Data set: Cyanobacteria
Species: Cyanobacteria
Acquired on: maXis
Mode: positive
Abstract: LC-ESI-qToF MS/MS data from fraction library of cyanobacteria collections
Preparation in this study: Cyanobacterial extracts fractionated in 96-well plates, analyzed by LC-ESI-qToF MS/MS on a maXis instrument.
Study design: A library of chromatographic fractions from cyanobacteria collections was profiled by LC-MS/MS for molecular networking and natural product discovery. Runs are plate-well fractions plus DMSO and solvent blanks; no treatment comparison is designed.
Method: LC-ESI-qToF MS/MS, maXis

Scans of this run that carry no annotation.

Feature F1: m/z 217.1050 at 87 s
(217.103,537) | (215.173,78) | (215.115,87) | (196.955,130) | (182.007,78) | (178.944,218) | (177.003,94) | (176.954,85) | (176.932,80) | (176.005,528) | (171.019,77) | (148.003,77) | (147.003,162) | (146.005,589) | (140.997,220) | (138.998,82) | (137.997,249) | (137.000,1000) | (134.952,133) | (134.849,72) | (132.955,85) | (116.002,90) | (109.063,72) | (107.997,104) | (106.999,145) | (98.977,107) | (97.993,252) | (88.950,73)

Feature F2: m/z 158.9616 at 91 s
(157.050,50) | (149.972,55) | (147.998,51) | (146.006,339) | (140.995,61) | (137.996,68) | (136.999,348) | (136.827,62) | (135.946,75) | (129.005,74) | (117.937,55) | (117.024,74) | (116.976,62) | (116.002,215) | (113.961,68) | (108.998,74) | (107.996,86) | (106.998,1000) | (101.001,55) | (100.855,51) | (98.992,65) | (97.994,561) | (97.967,67) | (90.984,78) | (85.896,78) | (83.996,81)

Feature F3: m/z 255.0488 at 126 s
(255.046,553) | (235.203,107) | (221.081,97) | (220.977,94) | (219.008,82) | (218.061,109) | (209.137,84) | (208.993,85) | (207.185,208) | (197.978,82) | (196.954,261) | (195.099,96) | (193.196,84) | (192.025,101) | (189.158,150) | (184.026,106) | (183.964,90) | (179.963,131) | (178.944,1000) | (176.948,167) | (162.022,96) | (157.122,80) | (153.018,85) | (134.953,293) | (132.960,154) | (125.097,109) | (124.075,87) | (109.098,154)

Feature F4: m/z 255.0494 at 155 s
(255.047,1000) | (253.103,232) | (217.195,60) | (214.024,81) | (212.063,85) | (211.058,428) | (207.174,106) | (196.958,101) | (192.024,87) | (189.161,78) | (186.070,59) | (179.025,66) | (178.945,278) | (163.147,64) | (162.024,186) | (154.023,59) | (153.136,61) | (153.111,54) | (153.092,66) | (153.020,204) | (151.111,56) | (146.082,58) | (142.035,56) | (134.953,183) | (123.115,56) | (119.084,111) | (114.013,60) | (111.080,98)

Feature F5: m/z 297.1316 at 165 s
(297.129,225) | (295.148,160) | (295.109,128) | (283.160,87) | (281.058,103) | (279.222,84) | (277.161,92) | (261.120,97) | (261.046,92) | (257.246,97) | (253.183,87) | (252.123,96) | (251.138,91) | (235.145,86) | (227.174,97) | (221.078,143) | (220.100,173) | (220.020,91) | (219.098,1000) | (201.136,84) | (199.122,86) | (179.964,91) | (179.046,87) | (175.079,101) | (140.141,92) | (111.042,94) | (110.035,99) | (101.001,252)

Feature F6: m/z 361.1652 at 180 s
(361.160,1000) | (359.216,429) | (359.182,354) | (345.163,371) | (343.195,234) | (341.683,213) | (327.178,285) | (316.126,189) | (305.102,199) | (304.160,199) | (303.150,186) | (301.198,196) | (301.124,227) | (281.165,189) | (278.126,206) | (269.200,203) | (245.129,203) | (239.181,199) | (213.121,217) | (197.119,203) | (193.058,203) | (181.094,282) | (179.105,213) | (165.090,251) | (154.115,186) | (147.084,313) | (145.102,306) | (110.108,189)

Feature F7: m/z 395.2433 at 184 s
(393.221,1000) | (392.317,123) | (333.204,214) | (331.167,119) | (327.134,212) | (317.141,130) | (315.192,184) | (297.130,127) | (249.115,140) | (237.164,184) | (227.144,117) | (205.107,117) | (203.145,166) | (200.121,117) | (191.113,125) | (189.125,192) | (186.141,123) | (179.094,117) | (173.130,181) | (171.045,119) | (166.091,117) | (162.973,117) | (162.134,138) | (159.079,175) | (135.049,132) | (125.057,117) | (119.090,121) | (105.071,123)

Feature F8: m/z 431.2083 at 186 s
(431.203,1000) | (429.225,36) | (429.187,80) | (415.231,25) | (415.193,25) | (414.191,42) | (413.190,26) | (411.233,27) | (385.120,27) | (373.202,31) | (372.181,47) | (371.179,53) | (356.190,27) | (317.168,24) | (312.157,25) | (301.137,27) | (282.242,35) | (260.100,51) | (258.115,24) | (225.145,24) | (223.131,27) | (208.139,27) | (207.135,38) | (205.118,25) | (179.069,24) | (151.113,25) | (151.070,24) | (135.077,28)

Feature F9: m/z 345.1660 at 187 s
(343.183,969) | (343.149,1000) | (331.184,477) | (330.170,485) | (328.184,600) | (317.184,554) | (311.240,446) | (296.184,508) | (291.199,492) | (289.173,585) | (273.180,907) | (265.139,623) | (265.100,485) | (251.182,469) | (240.234,631) | (233.119,492) | (229.124,808) | (217.108,469) | (211.126,431) | (201.096,462) | (199.086,431) | (181.097,439) | (174.069,439) | (159.114,431) | (155.067,654) | (145.101,731) | (133.994,431) | (105.069,762)

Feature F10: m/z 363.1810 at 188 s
(361.229,148) | (361.200,276) | (361.160,1000) | (347.180,113) | (345.160,361) | (344.192,125) | (343.184,209) | (320.150,149) | (319.149,223) | (317.145,142) | (287.166,115) | (277.132,110) | (276.136,118) | (235.136,115) | (233.116,328) | (223.140,131) | (221.109,151) | (207.134,196) | (207.100,473) | (203.068,151) | (195.097,168) | (189.089,115) | (186.100,118) | (165.050,125) | (153.088,142) | (151.071,126) | (137.098,154) | (123.040,176)

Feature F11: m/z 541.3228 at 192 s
(539.219,270) | (494.726,170) | (485.193,173) | (479.318,177) | (478.328,384) | (477.309,1000) | (467.272,177) | (447.304,761) | (433.292,661) | (417.297,170) | (389.156,180) | (383.242,190) | (370.156,204) | (365.187,173) | (349.190,173) | (339.154,173) | (326.206,170) | (325.198,253) | (323.698,183) | (265.142,294) | (253.129,211) | (253.072,204) | (251.123,180) | (233.077,187) | (193.121,183) | (163.072,356) | (149.055,173) | (129.071,183)

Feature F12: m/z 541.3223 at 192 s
(541.316,1000) | (539.250,10) | (538.293,15) | (525.309,16) | (501.688,11) | (482.215,10) | (479.314,10) | (478.322,25) | (477.317,62) | (448.303,11) | (447.306,42) | (434.301,15) | (433.292,28) | (391.225,10) | (349.190,9) | (325.200,12) | (311.161,13) | (298.209,10) | (296.145,10) | (267.182,9) | (265.139,13) | (261.105,11) | (245.112,11) | (207.101,14) | (201.121,14) | (193.105,9) | (137.095,10) | (105.067,11)

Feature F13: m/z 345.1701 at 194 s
(343.187,820) | (343.154,830) | (329.217,540) | (327.155,1000) | (314.179,530) | (306.143,959) | (305.133,959) | (304.198,530) | (289.224,510) | (289.105,540) | (275.195,570) | (274.229,580) | (270.736,590) | (266.153,580) | (240.230,680) | (237.184,560) | (218.098,510) | (189.120,590) | (186.102,530) | (175.113,979) | (157.095,770) | (155.899,510) | (149.135,580) | (145.102,770) | (141.066,600) | (135.077,880) | (133.070,630) | (119.085,910)

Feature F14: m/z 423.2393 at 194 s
(421.262,132) | (421.216,149) | (421.175,156) | (407.244,178) | (403.208,104) | (380.209,165) | (379.207,1000) | (377.223,104) | (377.185,122) | (349.204,149) | (345.164,99) | (331.183,117) | (323.177,103) | (308.122,97) | (294.179,125) | (293.169,129) | (279.155,461) | (277.141,97) | (265.140,100) | (263.162,110) | (261.145,160) | (255.189,199) | (251.121,161) | (237.103,142) | (233.124,144) | (223.128,111) | (145.099,107) | (119.083,128)

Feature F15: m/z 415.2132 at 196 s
(413.178,1000) | (412.233,96) | (357.215,56) | (355.184,63) | (345.166,51) | (339.158,48) | (327.144,41) | (309.134,70) | (287.132,48) | (257.077,41) | (247.129,41) | (223.093,53) | (215.036,42) | (209.105,41) | (203.099,59) | (201.079,41) | (176.047,41) | (171.122,47) | (163.107,61) | (159.116,71) | (159.081,44) | (155.115,59) | (143.088,53) | (135.095,44) | (135.079,72) | (130.117,42) | (125.075,44) | (113.058,71)

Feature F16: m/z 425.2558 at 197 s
(425.250,1000) | (423.269,52) | (408.241,11) | (407.236,34) | (389.227,19) | (380.214,62) | (379.206,220) | (377.228,15) | (367.203,10) | (359.221,11) | (349.199,16) | (331.185,14) | (326.167,16) | (323.182,32) | (311.184,10) | (307.185,29) | (303.155,12) | (294.179,55) | (293.169,26) | (280.153,11) | (279.155,68) | (265.138,11) | (264.164,13) | (263.159,13) | (261.144,32) | (237.108,44) | (235.129,16) | (223.130,17)

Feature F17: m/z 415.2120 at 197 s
(415.207,1000) | (413.236,149) | (413.186,886) | (399.210,128) | (396.312,120) | (395.185,112) | (377.220,177) | (376.675,114) | (369.199,112) | (357.189,107) | (331.149,107) | (301.227,105) | (289.972,133) | (287.072,105) | (281.194,112) | (269.209,171) | (261.079,181) | (235.132,124) | (222.153,114) | (219.055,118) | (199.125,112) | (182.068,116) | (180.041,118) | (169.040,135) | (165.127,192) | (152.078,124) | (133.095,114) | (109.065,139)

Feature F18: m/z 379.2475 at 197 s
(377.225,1000) | (377.190,706) | (369.214,311) | (364.236,345) | (361.207,356) | (360.289,452) | (345.234,367) | (334.168,316) | (333.203,463) | (333.137,429) | (315.203,328) | (272.146,362) | (263.161,316) | (250.088,362) | (245.998,339) | (231.142,345) | (209.135,328) | (192.094,333) | (187.107,475) | (183.130,311) | (175.113,350) | (161.096,384) | (153.128,311) | (145.108,345) | (133.067,424) | (129.069,525) | (125.098,367) | (121.105,328)

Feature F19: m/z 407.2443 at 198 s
(407.239,1000) | (405.219,59) | (405.188,35) | (390.207,20) | (374.218,30) | (372.242,21) | (363.182,27) | (351.148,26) | (349.192,24) | (332.187,25) | (331.185,55) | (325.186,20) | (323.179,39) | (315.189,20) | (315.115,21) | (306.169,21) | (279.155,29) | (277.144,26) | (273.126,19) | (265.135,22) | (251.047,23) | (235.133,21) | (231.135,19) | (174.082,25) | (171.110,22) | (161.093,22) | (149.089,27) | (109.063,33)

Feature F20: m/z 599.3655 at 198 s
(597.329,233) | (597.200,211) | (581.367,229) | (537.353,280) | (536.353,382) | (535.356,1000) | (506.340,214) | (505.346,258) | (491.341,298) | (434.223,200) | (349.127,214) | (335.229,265) | (333.203,196) | (332.650,214) | (311.174,265) | (296.194,200) | (293.218,204) | (291.194,280) | (269.132,207) | (263.123,313) | (227.138,280) | (206.093,193) | (191.072,196) | (180.231,193) | (175.063,218) | (157.102,254) | (150.065,204) | (137.055,193)

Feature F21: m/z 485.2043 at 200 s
(483.263,1000) | (483.227,530) | (469.327,396) | (464.245,418) | (441.218,433) | (395.172,388) | (381.162,664) | (376.154,470) | (347.092,396) | (331.198,448) | (327.235,478) | (315.059,455) | (299.100,485) | (295.110,396) | (293.110,522) | (281.092,597) | (279.101,440) | (252.123,403) | (245.041,388) | (202.089,425) | (183.112,396) | (183.064,522) | (174.121,470) | (165.038,418) | (161.099,411) | (159.094,433) | (139.038,440) | (119.042,396)

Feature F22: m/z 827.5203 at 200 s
(427.258,78) | (426.253,296) | (425.250,1000) | (423.268,26) | (423.204,23) | (407.238,42) | (389.227,22) | (380.212,29) | (379.208,141) | (377.226,37) | (326.170,40) | (324.184,20) | (323.182,60) | (321.201,23) | (308.190,24) | (307.186,36) | (294.178,94) | (293.172,20) | (279.153,76) | (265.136,20) | (235.128,38) | (223.128,36) | (209.117,21)

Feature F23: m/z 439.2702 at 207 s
(437.248,520) | (394.229,280) | (393.222,1000) | (391.201,133) | (389.247,128) | (359.213,147) | (353.166,133) | (331.145,133) | (321.167,124) | (309.174,104) | (307.183,306) | (292.159,132) | (280.158,399) | (279.156,627) | (262.150,133) | (253.113,110) | (252.127,192) | (251.123,344) | (239.089,153) | (227.087,114) | (224.080,106) | (223.130,147) | (195.090,147) | (190.044,106) | (181.087,110) | (163.111,112) | (151.076,108) | (148.126,116)

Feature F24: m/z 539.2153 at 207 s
(537.248,724) | (536.279,724) | (524.220,724) | (470.010,753) | (437.195,724) | (409.193,681) | (403.252,681) | (397.240,724) | (380.668,855) | (375.721,696) | (335.165,739) | (333.203,666) | (331.177,724) | (330.128,927) | (325.114,797) | (305.049,783) | (291.190,724) | (279.115,724) | (269.222,666) | (267.087,768) | (265.230,768) | (258.118,681) | (200.093,724) | (196.109,753) | (188.169,812) | (171.086,696) | (163.105,666) | (143.004,1000)

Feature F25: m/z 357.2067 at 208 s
(357.204,281) | (355.201,187) | (355.141,70) | (341.201,63) | (339.110,47) | (329.228,69) | (328.228,1000) | (319.196,47) | (313.125,54) | (310.211,64) | (300.207,60) | (296.258,188) | (281.121,83) | (279.193,54) | (264.229,790) | (250.148,47) | (236.200,91) | (215.175,49) | (197.105,47) | (161.094,65) | (146.854,48) | (145.096,68) | (143.086,60) | (117.068,54) | (110.108,48) | (105.070,48) | (105.035,155) | (95.087,48)

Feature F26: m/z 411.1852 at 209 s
(411.179,1000) | (409.265,111) | (409.222,79) | (375.229,65) | (333.200,40) | (332.184,59) | (331.184,120) | (329.130,41) | (310.137,59) | (301.102,39) | (283.130,51) | (258.089,37) | (258.060,41) | (241.104,45) | (240.124,38) | (239.058,41) | (237.151,37) | (220.944,42) | (219.137,63) | (205.055,40) | (199.114,38) | (190.005,39) | (185.126,44) | (182.114,39) | (171.113,58) | (169.095,53) | (127.113,41) | (117.068,41)

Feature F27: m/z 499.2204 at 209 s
(497.321,956) | (497.268,925) | (419.267,776) | (395.177,731) | (348.142,687) | (329.134,702) | (324.686,717) | (314.161,747) | (310.082,1000) | (310.026,702) | (300.115,941) | (297.202,731) | (297.144,791) | (290.193,702) | (279.130,702) | (233.113,776) | (227.123,791) | (223.066,776) | (222.091,702) | (193.052,717) | (179.105,836) | (175.118,672) | (171.195,687) | (163.067,687) | (137.902,717) | (131.084,672) | (131.068,717) | (107.086,776)

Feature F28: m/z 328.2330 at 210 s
(313.174,593) | (294.218,327) | (277.996,296) | (267.032,327) | (265.236,327) | (264.230,1000) | (221.111,624) | (217.153,352) | (209.116,327) | (201.135,309) | (200.103,296) | (197.055,290) | (185.126,309) | (179.099,512) | (177.165,290) | (171.096,315) | (151.042,290) | (151.000,309) | (148.041,303) | (141.064,303) | (133.060,290) | (128.064,333) | (127.149,303) | (124.997,383) | (122.059,333) | (110.071,352) | (107.087,364) | (105.071,346)

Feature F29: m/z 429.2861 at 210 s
(429.280,1000) | (427.251,69) | (394.268,40) | (387.238,119) | (355.185,40) | (349.167,73) | (341.184,41) | (337.203,40) | (328.184,40) | (299.165,40) | (299.130,39) | (298.184,43) | (280.037,43) | (277.143,39) | (274.196,58) | (240.994,43) | (239.018,41) | (228.138,42) | (208.070,39) | (203.139,47) | (197.049,47) | (193.110,42) | (183.141,43) | (145.096,46) | (135.040,49) | (119.086,46) | (119.015,41) | (113.959,39)

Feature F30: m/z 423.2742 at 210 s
(423.268,1000) | (421.253,494) | (421.139,304) | (407.296,92) | (406.219,91) | (384.190,123) | (382.168,94) | (351.220,92) | (343.222,94) | (309.160,98) | (283.136,100) | (279.156,158) | (279.128,92) | (277.142,96) | (273.129,92) | (241.186,111) | (237.144,91) | (199.147,117) | (193.163,113) | (191.124,104) | (185.099,96) | (183.023,109) | (168.009,94) | (161.101,100) | (142.077,102) | (121.065,100) | (111.050,117) | (91.049,106)

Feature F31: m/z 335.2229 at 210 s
(333.201,1000) | (319.191,131) | (317.209,153) | (315.194,224) | (301.208,138) | (297.186,298) | (289.179,323) | (273.182,172) | (257.969,150) | (257.102,122) | (223.114,148) | (219.134,194) | (215.175,124) | (215.138,158) | (205.155,169) | (197.133,162) | (195.102,138) | (191.113,136) | (185.091,176) | (171.115,139) | (169.099,146) | (165.059,139) | (151.110,157) | (143.085,127) | (141.069,158) | (131.088,129) | (119.085,160) | (117.068,153)

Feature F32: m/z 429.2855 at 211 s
(429.281,1000) | (427.152,86) | (415.235,66) | (393.221,86) | (387.234,162) | (378.090,70) | (373.191,68) | (370.184,94) | (365.233,73) | (352.235,66) | (351.160,68) | (322.946,66) | (292.204,77) | (281.137,64) | (273.176,73) | (270.233,64) | (256.171,66) | (253.122,81) | (241.109,72) | (239.033,63) | (159.112,107) | (158.066,70) | (147.076,73) | (143.083,72) | (122.077,75) | (121.062,102) | (115.024,78) | (105.077,66)

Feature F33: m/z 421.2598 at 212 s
(421.256,1000) | (419.223,94) | (418.223,113) | (403.233,92) | (397.196,82) | (377.189,128) | (341.813,85) | (333.167,110) | (299.191,76) | (292.162,82) | (271.169,79) | (263.157,122) | (262.154,81) | (251.161,79) | (250.145,82) | (247.060,78) | (241.158,76) | (235.089,101) | (223.134,78) | (219.172,84) | (200.185,75) | (185.129,76) | (176.144,84) | (168.986,76) | (162.080,76) | (159.079,78) | (145.063,78) | (55.015,86)

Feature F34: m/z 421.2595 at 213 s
(421.255,1000) | (419.234,60) | (418.225,27) | (407.297,25) | (404.234,38) | (378.193,27) | (377.191,110) | (347.180,27) | (347.143,20) | (343.223,25) | (337.193,55) | (317.202,25) | (299.201,50) | (293.171,35) | (292.160,36) | (282.192,21) | (281.188,22) | (279.160,61) | (277.139,24) | (271.225,28) | (261.145,23) | (257.182,23) | (235.088,37) | (197.129,22) | (195.136,21) | (193.124,24) | (147.113,24) | (121.104,21)

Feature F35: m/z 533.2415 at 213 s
(531.293,687) | (527.773,747) | (515.441,614) | (405.146,626) | (399.716,638) | (388.157,711) | (371.176,891) | (361.110,722) | (358.219,771) | (355.178,988) | (353.161,1000) | (323.204,747) | (309.193,735) | (295.177,650) | (243.138,626) | (236.138,614) | (235.112,614) | (223.172,722) | (219.106,626) | (201.123,590) | (191.179,590) | (161.095,952) | (140.042,602) | (139.071,638) | (123.080,626) | (119.083,650) | (111.080,638) | (99.050,590)

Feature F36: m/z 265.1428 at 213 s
(265.141,1000) | (263.164,128) | (229.038,106) | (205.087,94) | (194.060,102) | (187.093,91) | (183.119,100) | (182.079,123) | (179.012,132) | (177.123,92) | (177.092,100) | (176.079,92) | (171.120,125) | (167.080,91) | (162.060,111) | (157.104,141) | (155.080,111) | (155.036,96) | (152.066,117) | (151.157,104) | (147.113,123) | (137.116,92) | (127.069,98) | (126.838,94) | (119.085,104) | (109.062,115) | (105.069,128) | (97.097,96)

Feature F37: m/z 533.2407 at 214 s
(533.236,1000) | (513.337,103) | (431.162,130) | (413.188,125) | (408.256,107) | (399.210,123) | (358.177,94) | (351.224,98) | (343.099,94) | (335.172,172) | (324.164,92) | (318.033,92) | (311.174,103) | (265.156,105) | (248.133,96) | (239.104,96) | (207.087,101) | (203.105,161) | (197.114,94) | (178.996,89) | (171.122,103) | (145.097,94) | (144.060,109) | (143.083,96) | (141.057,94) | (135.080,90) | (131.119,90) | (109.100,90)

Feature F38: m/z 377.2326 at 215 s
(377.229,1000) | (375.211,327) | (375.176,36) | (359.217,31) | (354.207,19) | (344.263,46) | (339.185,17) | (335.221,36) | (333.304,18) | (326.246,23) | (317.206,27) | (315.193,29) | (299.198,35) | (297.193,24) | (295.170,28) | (289.179,43) | (270.193,18) | (231.139,18) | (201.153,21) | (193.084,26) | (181.128,20) | (173.130,21) | (159.077,18) | (149.094,20) | (144.056,18) | (135.120,24) | (113.056,18) | (105.070,24)

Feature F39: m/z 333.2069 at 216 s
(331.186,1000) | (317.213,447) | (317.086,247) | (315.194,353) | (296.219,218) | (290.184,218) | (289.217,226) | (289.178,255) | (271.166,647) | (258.145,211) | (255.172,291) | (251.160,316) | (219.136,244) | (207.137,215) | (186.086,233) | (175.109,323) | (173.096,356) | (171.116,251) | (163.075,204) | (159.112,327) | (158.104,226) | (157.099,302) | (150.097,305) | (148.082,276) | (145.064,295) | (135.079,422) | (133.100,305) | (121.062,226)

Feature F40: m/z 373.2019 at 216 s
(371.178,1000) | (355.192,268) | (353.174,220) | (345.197,307) | (337.225,217) | (325.153,217) | (315.188,350) | (310.174,256) | (309.174,299) | (295.187,677) | (295.156,307) | (293.178,256) | (292.160,228) | (291.194,256) | (285.170,264) | (267.135,500) | (265.204,240) | (249.139,232) | (247.148,224) | (233.150,232) | (231.095,567) | (227.137,299) | (205.106,220) | (196.017,217) | (191.068,311) | (162.060,232) | (151.041,390) | (108.055,224)

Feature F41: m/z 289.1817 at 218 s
(287.118,538) | (275.209,428) | (273.216,655) | (273.193,479) | (271.101,454) | (270.185,445) | (267.121,386) | (245.197,529) | (236.095,437) | (235.091,1000) | (233.162,445) | (217.160,454) | (209.157,386) | (209.022,420) | (177.131,386) | (171.106,395) | (161.099,487) | (158.999,428) | (158.069,395) | (156.071,403) | (147.114,428) | (147.085,857) | (145.094,765) | (145.066,412) | (137.106,555) | (137.067,462) | (135.121,412) | (118.075,412)

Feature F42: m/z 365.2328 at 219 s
(365.229,1000) | (363.285,157) | (363.213,437) | (363.179,243) | (331.194,254) | (327.174,218) | (325.229,199) | (319.209,149) | (317.211,168) | (309.175,271) | (295.149,218) | (287.162,152) | (258.103,146) | (254.220,204) | (253.215,646) | (235.204,329) | (228.117,240) | (225.217,166) | (217.191,318) | (211.108,144) | (187.109,204) | (172.072,157) | (171.105,152) | (169.118,168) | (141.073,144) | (137.134,171) | (96.083,166) | (95.087,144)

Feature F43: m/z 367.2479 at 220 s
(365.227,1000) | (365.188,172) | (364.220,156) | (331.183,407) | (327.185,369) | (309.164,221) | (307.198,146) | (291.158,170) | (271.228,137) | (253.215,892) | (246.163,140) | (240.118,146) | (236.215,140) | (235.205,534) | (217.191,248) | (207.211,404) | (207.130,143) | (183.063,151) | (182.071,146) | (175.107,224) | (173.091,167) | (171.115,140) | (159.081,148) | (157.129,164) | (151.144,226) | (147.080,162) | (125.138,156) | (91.047,151)

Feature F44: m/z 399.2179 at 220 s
(399.213,1000) | (396.240,69) | (354.420,70) | (341.203,96) | (334.263,65) | (333.197,112) | (330.196,73) | (321.146,70) | (319.230,65) | (317.209,66) | (310.202,68) | (301.172,119) | (291.177,68) | (290.203,64) | (280.222,70) | (257.182,65) | (255.167,65) | (196.162,64) | (184.091,80) | (167.185,65) | (155.100,64) | (147.115,105) | (144.091,77) | (138.059,70) | (137.097,65) | (135.035,86) | (123.049,66) | (105.067,62)

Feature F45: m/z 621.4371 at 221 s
(619.313,52) | (601.432,63) | (585.391,52) | (583.419,35) | (580.168,41) | (503.307,40) | (480.814,40) | (367.238,66) | (339.162,36) | (335.214,108) | (334.202,223) | (333.199,1000) | (332.192,88) | (331.185,96) | (317.107,33) | (316.194,87) | (315.188,416) | (312.220,145) | (311.220,219) | (309.172,55) | (297.167,48) | (284.992,33) | (253.212,49) | (209.157,32) | (207.214,41) | (194.077,44) | (147.113,31) | (131.077,31)

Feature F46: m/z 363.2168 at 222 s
(363.213,1000) | (361.236,100) | (361.196,106) | (346.837,69) | (344.229,64) | (343.152,61) | (333.208,65) | (319.274,63) | (317.137,61) | (302.189,75) | (290.216,60) | (287.132,62) | (283.164,99) | (279.171,70) | (273.176,60) | (271.143,60) | (270.197,101) | (227.150,67) | (225.220,63) | (201.125,68) | (185.119,65) | (177.165,98) | (175.111,68) | (165.054,60) | (145.097,75) | (135.112,67) | (120.089,67) | (110.109,71)

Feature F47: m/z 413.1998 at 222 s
(413.197,1000) | (411.180,151) | (378.244,151) | (377.231,196) | (377.140,123) | (367.153,116) | (362.155,123) | (359.224,123) | (333.206,363) | (307.181,121) | (304.202,126) | (299.195,116) | (297.179,114) | (283.133,128) | (269.115,128) | (266.156,121) | (258.113,135) | (254.212,119) | (244.117,132) | (223.104,132) | (217.042,128) | (209.023,132) | (195.138,112) | (191.034,116) | (143.071,132) | (133.060,112) | (127.010,112) | (114.057,121)

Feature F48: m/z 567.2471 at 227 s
(567.242,1000) | (517.815,47) | (422.240,49) | (422.187,41) | (389.149,43) | (367.129,45) | (333.200,40) | (331.218,40) | (325.211,50) | (311.180,92) | (295.193,68) | (285.103,41) | (281.137,43) | (280.186,64) | (279.138,45) | (279.078,67) | (277.142,118) | (276.168,117) | (275.155,59) | (264.094,44) | (239.168,58) | (222.094,47) | (201.118,47) | (189.129,42) | (167.067,42) | (155.104,50) | (155.065,43) | (149.019,72)

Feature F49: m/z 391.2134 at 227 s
(389.191,147) | (381.169,106) | (374.204,126) | (361.216,104) | (353.233,95) | (348.175,99) | (332.962,97) | (312.188,149) | (311.178,1000) | (294.217,291) | (293.209,378) | (293.171,108) | (275.199,270) | (263.162,95) | (261.145,149) | (258.196,146) | (247.205,180) | (221.149,126) | (221.109,122) | (213.122,97) | (199.111,104) | (197.130,95) | (193.131,97) | (190.135,113) | (187.107,97) | (165.066,95) | (151.108,133) | (105.075,103)

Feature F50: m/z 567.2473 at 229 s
(567.240,1000) | (551.270,30) | (550.285,30) | (376.231,27) | (321.196,30) | (319.185,27) | (307.165,28) | (298.044,28) | (296.183,32) | (295.182,29) | (295.120,44) | (292.184,34) | (287.163,29) | (279.194,70) | (279.061,32) | (277.139,57) | (276.166,31) | (275.160,40) | (255.188,26) | (239.161,35) | (235.132,26) | (233.160,34) | (219.070,35) | (181.023,27) | (179.148,30) | (170.103,29) | (156.083,36) | (109.067,33)

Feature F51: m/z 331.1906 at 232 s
(329.168,56) | (309.129,33) | (269.082,33) | (255.174,100) | (252.166,94) | (251.161,1000) | (251.076,37) | (249.217,34) | (230.090,34) | (220.061,34) | (217.124,41) | (211.109,59) | (194.104,33) | (192.049,34) | (190.159,35) | (181.095,35) | (178.838,35) | (170.113,41) | (164.149,38) | (158.104,34) | (144.141,35) | (139.078,38) | (136.090,40) | (133.113,46) | (133.057,39) | (121.059,37) | (109.118,33) | (109.062,32)
